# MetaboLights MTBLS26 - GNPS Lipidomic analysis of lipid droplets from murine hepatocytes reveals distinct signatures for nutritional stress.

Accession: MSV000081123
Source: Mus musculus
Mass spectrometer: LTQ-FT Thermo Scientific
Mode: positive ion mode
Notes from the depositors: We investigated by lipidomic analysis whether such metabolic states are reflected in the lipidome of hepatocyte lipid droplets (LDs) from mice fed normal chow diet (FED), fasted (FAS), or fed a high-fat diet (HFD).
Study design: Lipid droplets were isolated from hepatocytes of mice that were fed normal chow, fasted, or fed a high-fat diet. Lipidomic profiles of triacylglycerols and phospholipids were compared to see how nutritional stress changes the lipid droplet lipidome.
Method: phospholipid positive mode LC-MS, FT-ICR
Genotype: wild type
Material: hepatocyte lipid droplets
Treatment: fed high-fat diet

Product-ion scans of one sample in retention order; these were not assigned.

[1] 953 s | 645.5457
M/Z,Rel. Int. [%]
175.0223,2
189.0455,5
203.0781,7
259.2496,3
269.1632,15
287.1489,32
289.1205,6
297.3644,4
313.2413,11
315.1600,11
317.2931,3
339.2142,6
341.2596,27
343.2119,4
345.2879,4
361.2129,10
363.3107,5
371.1895,7
389.2596,6
519.3644,3
533.4935,5
535.4894,2
547.5110,4
553.5487,15
561.5140,3
571.5170,7
609.4372,3
627.4579,100

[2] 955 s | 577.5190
M/Z,Rel. Int. [%]
134.9948,12
137.1171,6
139.0418,2
149.1136,11
150.9537,8
153.0259,4
163.0414,6
165.0904,6
176.9684,4
191.1583,5
205.2641,3
209.0937,3
221.0044,6
239.0967,32
247.1904,28
264.3106,4
265.1918,100
297.1633,4
303.1169,3
313.2362,44
321.2676,17
503.3697,17
521.3134,3

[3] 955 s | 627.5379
M/Z,Rel. Int. [%]
327.1994,27
328.2314,5
339.2450,3
341.2768,19
465.3790,100
466.3155,37
609.3508,9
610.3820,5

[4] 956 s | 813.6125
M/Z,Rel. Int. [%]
183.9813,100
184.9808,37
185.9705,18
526.5071,4
527.3232,2
528.2131,2
628.5460,5

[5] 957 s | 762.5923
M/Z,Rel. Int. [%]
183.9834,100
184.9591,29
185.9912,11

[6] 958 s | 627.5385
M/Z,Rel. Int. [%]
269.1598,2
327.1669,28
328.2121,8
339.2277,4
341.2591,24
345.2315,2
465.3354,100
466.3236,46
609.3781,10
610.4227,5

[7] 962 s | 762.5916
M/Z,Rel. Int. [%]
183.9804,100
184.9772,33
185.9784,13

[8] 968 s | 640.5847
M/Z,Rel. Int. [%]
233.2339,9
282.3164,8
284.2206,9
312.2339,14
339.4071,6
341.2727,4
354.2303,7
465.4837,25
581.1404,10
604.3636,3
605.4111,9
622.5694,100
623.3306,7

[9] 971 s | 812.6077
M/Z,Rel. Int. [%]
183.9658,100
184.9695,25
185.9788,12

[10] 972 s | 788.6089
M/Z,Rel. Int. [%]
183.9612,100
184.9609,27
186.0540,12

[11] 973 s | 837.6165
M/Z,Rel. Int. [%]
299.1941,45
351.0522,13
426.4923,29
484.4051,13
506.5449,24
507.4368,10
525.2545,23
529.4167,38
532.4424,19
533.2634,19
545.2071,46
550.5498,18
551.3959,31
552.4163,58
553.6373,44
583.5032,16
638.0469,10
651.2314,18
652.3103,69
656.4655,21
657.6377,22
683.5293,17
696.7326,67
739.7112,14
749.2141,8
777.5406,60
778.5834,100
819.6190,15

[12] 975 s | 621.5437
M/Z,Rel. Int. [%]
247.2614,6
265.1793,13
283.1845,8
321.2077,4
339.2233,50
511.5674,6
529.4247,33
547.3484,14
585.5100,2
602.3289,3
603.4147,100

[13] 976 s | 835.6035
M/Z,Rel. Int. [%]
506.4160,2
524.4147,5
550.4197,8
650.4754,4
651.4591,12
652.5533,3
693.5250,23
694.5148,5
774.4321,15
775.3585,100
776.3838,28

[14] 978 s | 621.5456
M/Z,Rel. Int. [%]
247.2656,7
265.2605,16
283.0532,9
321.2881,3
337.2914,2
339.2525,60
341.3313,2
511.5134,5
529.4128,37
547.3588,15
585.4565,4
602.3656,3
603.4333,100

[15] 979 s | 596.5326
M/Z,Rel. Int. [%]
239.0390,9
240.1538,7
247.3063,4
257.2293,12
258.1834,7
265.2410,7
266.3091,9
283.0705,4
284.1812,5
313.2231,43
314.2008,42
339.2305,36
340.2615,51
578.4596,100

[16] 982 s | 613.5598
M/Z,Rel. Int. [%]
222.0892,7
227.0426,3
258.9554,10
264.2314,100
265.0822,12
285.3094,4
313.1864,27
339.0864,23
340.1963,8
340.7273,2
356.3225,8
372.8955,8
402.6736,5
440.8733,6
446.3209,5
539.3102,5
577.3589,7
578.1619,12
578.8207,35
580.2166,4
595.6076,29
596.3423,30
596.8879,11

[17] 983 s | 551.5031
M/Z,Rel. Int. [%]
137.0072,15
139.1416,4
150.9967,11
165.0261,10
221.1119,11
239.0455,100
257.0857,3
295.2884,5
297.2143,3
313.1740,3

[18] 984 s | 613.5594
M/Z,Rel. Int. [%]
263.0479,4
264.2509,59
267.1350,6
313.3273,39
314.2000,36
327.2313,30
356.4136,6
357.0909,3
538.4070,16
578.4114,69
586.0000,2
595.5748,15
596.1752,100
596.7273,4

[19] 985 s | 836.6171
M/Z,Rel. Int. [%]
349.0905,6
365.9881,4
367.0234,7
484.3536,6
490.2802,3
498.4150,5
506.0096,5
506.6879,2
524.5078,8
526.4834,8
532.3502,4
544.4235,7
550.5004,3
552.3956,21
580.4500,3
630.8091,5
651.4458,100
652.2753,16
674.6522,4
693.6517,4
694.2333,20
695.6888,24
776.3574,27
777.2885,7
777.8096,5

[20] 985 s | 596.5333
M/Z,Rel. Int. [%]
239.1170,12
240.1762,7
248.2778,4
257.2018,14
258.2619,10
265.2423,6
266.2331,9
283.2448,2
284.2161,5
312.7036,3
313.2285,45
314.1538,39
339.2794,39
340.2195,51
578.4474,100

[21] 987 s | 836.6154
M/Z,Rel. Int. [%]
208.2300,4
283.3250,6
293.2965,17
311.3325,4
353.2989,12
485.3729,21
506.5864,19
524.1845,25
551.3189,8
552.3627,35
651.4320,100
653.0392,25
653.6324,18
674.7665,4
675.5052,5
693.5238,11
695.6009,4
749.0404,14
774.1020,8
775.5851,3
777.4265,25

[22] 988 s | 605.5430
M/Z,Rel. Int. [%]
148.9885,15
150.0708,5
150.9821,4
162.9807,5
163.9778,4
164.9996,6
176.9342,3
247.1832,26
248.2625,21
249.1996,7
264.2216,61
265.2065,100
266.2148,82
267.1463,21
282.1720,5
293.1877,3
319.1312,5
321.2178,12
322.1993,13
323.2798,10
324.3295,5
339.2388,13
340.2962,26
341.2583,16
530.4436,16
531.5261,18
586.4500,16
587.4687,16

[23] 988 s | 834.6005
M/Z,Rel. Int. [%]
649.5084,2
650.4464,11
651.5383,7
693.4696,23
773.3688,7
774.3915,100
775.3908,36

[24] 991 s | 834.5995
M/Z,Rel. Int. [%]
488.2552,2
649.4454,3
650.4788,11
651.5621,5
693.4805,32
773.4449,9
774.3950,100
775.4080,54

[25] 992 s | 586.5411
M/Z,Rel. Int. [%]
264.2853,100
264.8182,4
266.2291,13
340.4076,33
364.2635,16
568.6852,13

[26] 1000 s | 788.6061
M/Z,Rel. Int. [%]
183.9626,100
184.9632,26
186.0682,10

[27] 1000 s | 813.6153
M/Z,Rel. Int. [%]
183.9664,100
184.9655,23
186.0586,13
528.2905,3
529.2767,4
628.5131,7

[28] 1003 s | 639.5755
M/Z,Rel. Int. [%]
225.1077,2
307.2543,3
311.2947,10
312.2293,4
337.1653,7
338.3929,4
339.2403,100
340.2881,76
341.3210,8
342.3014,10
478.6638,3
579.7030,2
603.3896,14
604.4220,66
605.1547,2
619.5804,3
620.7582,4
621.3802,10
622.3267,71

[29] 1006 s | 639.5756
M/Z,Rel. Int. [%]
191.1659,3
201.0010,2
245.2019,3
266.2360,2
281.2661,2
283.1318,11
283.9046,2
307.0206,2
311.2880,13
333.3515,2
337.3022,2
339.2440,93
340.1966,83
341.3283,31
342.0778,5
354.3196,2
355.3260,4
360.0020,2
565.7081,3
603.5656,15
604.5379,96
620.6779,9
621.4457,39
622.3394,100

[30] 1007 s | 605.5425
M/Z,Rel. Int. [%]
149.0144,10
149.9637,4
150.9809,4
153.0879,4
163.0500,7
165.0704,5
177.1422,5
191.1168,3
247.1693,20
248.1467,16
249.1757,5
264.2047,62
265.2070,100
266.1797,69
267.1816,18
293.1617,4
321.2836,13
322.2501,12
323.2358,7
339.2196,13
340.2629,24
341.2905,13
512.4633,4
530.4854,14
531.5521,12
575.4778,3
586.4432,16
587.4796,18

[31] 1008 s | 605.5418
M/Z,Rel. Int. [%]
149.0528,9
150.0182,4
151.0400,5
163.0187,8
164.1077,4
165.0604,6
177.0601,4
247.1909,22
248.1937,20
249.2591,7
263.1747,6
264.1939,71
265.2008,100
266.1933,64
267.1644,21
282.1603,7
293.1307,5
320.2115,5
321.2615,14
322.2365,12
323.2895,5
339.2567,19
340.3183,28
341.2596,19
530.4962,12
531.6065,13
586.4666,21
587.4291,23

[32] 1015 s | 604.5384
M/Z,Rel. Int. [%]
149.0407,11
150.9854,5
152.9961,3
163.0188,8
165.0489,6
177.0840,5
191.0810,3
245.1298,3
247.1674,29
248.1710,6
262.1733,4
263.1708,7
264.2585,31
265.1886,100
266.1894,20
303.2191,3
319.1711,7
321.2412,16
322.2367,4
323.2104,3
339.2305,36
340.2425,10
341.2688,5
511.4164,3
529.4059,15
530.4305,8
585.5245,6
586.4490,10

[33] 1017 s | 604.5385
M/Z,Rel. Int. [%]
149.0486,11
151.0110,6
153.1332,3
163.0275,8
165.0539,5
177.0259,4
191.0764,4
245.1314,3
247.1401,27
248.1697,6
262.1941,5
263.1776,9
264.1904,36
265.1849,100
266.1931,19
282.2519,3
319.2219,8
321.1890,18
322.2101,5
323.2708,3
339.2466,42
340.2774,13
341.2899,5
511.4893,3
529.4555,15
530.4800,8
585.4063,7
586.3996,15

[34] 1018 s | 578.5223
M/Z,Rel. Int. [%]
135.0139,13
135.9904,4
136.9883,7
148.9777,11
150.0606,3
150.9938,10
152.1006,3
153.0142,3
163.0248,6
165.0365,8
177.0660,3
221.0875,4
237.2337,3
239.0741,31
240.0785,12
247.1708,26
248.1834,13
264.1874,3
265.1868,100
266.1842,45
303.2235,4
313.2179,27
314.2428,20
321.2085,12
322.2110,8
503.4016,6
504.4149,9
560.4493,4

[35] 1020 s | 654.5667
M/Z,Rel. Int. [%]
229.1410,3
299.0812,2
341.4082,4
355.2799,34
383.2280,3
465.2601,88
493.3592,100
618.6132,4
635.8144,3
636.5513,18
637.4409,12

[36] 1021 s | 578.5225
M/Z,Rel. Int. [%]
134.9937,12
137.0738,6
148.9896,10
150.0478,3
150.9973,8
153.1065,2
162.9867,4
164.1122,3
165.0646,7
177.0263,3
221.2060,3
237.2080,3
239.0789,28
240.0984,12
247.1715,29
248.1345,15
264.2658,3
265.2008,100
266.2105,46
297.2042,3
313.2419,25
314.2291,17
321.1905,14
322.1898,7
503.4501,6
504.5487,9
559.4513,4
560.4093,3

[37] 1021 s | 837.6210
M/Z,Rel. Int. [%]
201.0358,12
210.1879,6
295.3022,5
479.3643,7
484.3668,6
507.5194,8
508.8170,6
509.3786,33
524.2516,21
526.2671,10
533.4565,28
550.3625,7
552.3684,24
577.5550,5
652.0190,25
652.5375,100
653.6305,5
654.2827,6
654.7970,11
656.7184,9
671.4531,6
674.5997,18
693.5728,22
769.4747,5
776.2674,10
777.3269,42
778.5068,94
820.7701,9

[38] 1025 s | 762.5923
M/Z,Rel. Int. [%]
183.9630,100
184.9696,30
186.0959,12

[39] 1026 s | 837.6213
M/Z,Rel. Int. [%]
202.9539,6
357.1914,9
465.4088,6
484.5564,34
499.5441,7
506.3904,27
509.4262,64
511.4063,7
512.4510,7
524.2697,23
525.4484,31
533.4804,55
552.4046,16
553.3965,10
561.3658,13
571.3946,12
652.4966,84
656.6749,30
657.5596,16
674.7045,25
675.7346,14
682.6306,7
693.4368,72
739.4786,10
777.4336,41
778.1467,16
778.6808,100
820.0612,12

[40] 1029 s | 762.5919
M/Z,Rel. Int. [%]
183.9566,100
184.9619,29
185.9740,12

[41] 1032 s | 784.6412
M/Z,Rel. Int. [%]
184.1009,25
239.1297,6
268.9522,6
439.3788,12
496.3636,3
527.6326,15
601.5884,9
723.1335,5
723.7816,7
724.5455,2
725.2739,100
766.7101,16

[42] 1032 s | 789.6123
M/Z,Rel. Int. [%]
183.9632,100
184.9769,36
185.9976,32
187.0555,2
351.1557,5
439.2268,3
461.3612,7
485.2242,6
509.4255,9
533.4171,21
623.2966,4
645.4410,30

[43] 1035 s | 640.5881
M/Z,Rel. Int. [%]
237.1818,5
283.3200,55
311.0909,5
357.1818,5
384.0829,40
386.2727,5
428.1818,5
622.6610,100

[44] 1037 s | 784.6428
M/Z,Rel. Int. [%]
439.3660,21
463.3636,2
601.6377,13
623.5005,4
724.1336,12
725.4406,100

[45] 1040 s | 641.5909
M/Z,Rel. Int. [%]
209.0531,3
282.2057,6
283.1965,17
284.3147,3
300.3200,5
303.3690,6
329.2218,3
355.4018,3
604.6786,3
622.6669,100
623.5535,13

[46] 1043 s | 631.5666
M/Z,Rel. Int. [%]
149.0395,2
163.0243,3
247.1556,6
252.2130,2
262.1060,6
263.1744,3
264.2348,100
265.2028,33
275.1581,6
282.2096,7
293.1900,23
321.2621,4
339.2307,4
341.2677,3
342.2137,3
349.2642,9
366.3279,3
367.2583,7
408.3279,3
557.4832,8
600.4994,8
601.5763,3
612.4567,41
612.9575,9
613.6172,17

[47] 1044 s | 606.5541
M/Z,Rel. Int. [%]
149.0300,7
150.9796,5
163.0097,5
165.0416,6
239.0801,3
247.1872,18
248.2305,5
249.1392,4
264.2173,40
265.2162,100
266.2327,20
267.1325,14
268.1739,4
275.2053,4
283.2269,3
293.2133,17
294.3412,3
321.2251,10
323.3355,4
340.3785,5
341.2604,21
342.3342,5
349.2408,5
531.4349,9
532.6166,4
575.4254,4
587.4355,26
588.4237,12

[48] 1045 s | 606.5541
M/Z,Rel. Int. [%]
149.0217,7
151.0857,5
162.9724,5
165.0594,5
177.1299,3
239.0459,3
247.1542,19
248.2236,3
249.1416,4
264.2170,43
265.2007,100
266.1834,15
267.0782,14
268.2524,4
275.2167,5
282.1900,4
293.1917,17
321.2242,11
323.2330,3
340.3111,3
341.2509,19
342.2388,4
349.2465,5
531.4485,10
532.4952,3
575.3850,5
587.4286,30
588.4235,13

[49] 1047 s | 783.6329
M/Z,Rel. Int. [%]
184.1502,11
291.3580,2
292.9790,7
294.3290,4
311.2697,5
312.1364,3
316.3577,2
437.2962,21
438.3096,35
439.4071,6
440.6689,3
464.4525,3
511.4388,4
512.3731,10
548.7326,3
600.5735,16
603.4045,4
621.3121,4
622.5074,15
724.3492,100
766.6263,20

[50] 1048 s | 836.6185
M/Z,Rel. Int. [%]
293.2021,7
313.2278,5
315.1313,4
484.2827,45
506.4111,5
508.1368,5
524.2756,6
526.4566,5
552.4365,12
631.6818,5
651.3690,20
652.6647,11
653.6243,6
655.4088,3
656.8022,11
674.8196,24
748.2300,6
776.5237,28
777.5404,100
819.5002,3

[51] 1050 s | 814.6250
M/Z,Rel. Int. [%]
183.9854,100
184.9798,31
186.0297,10
509.3327,9
510.3453,7
533.2357,3
534.2072,3
629.4502,6
669.4579,8
670.5256,7
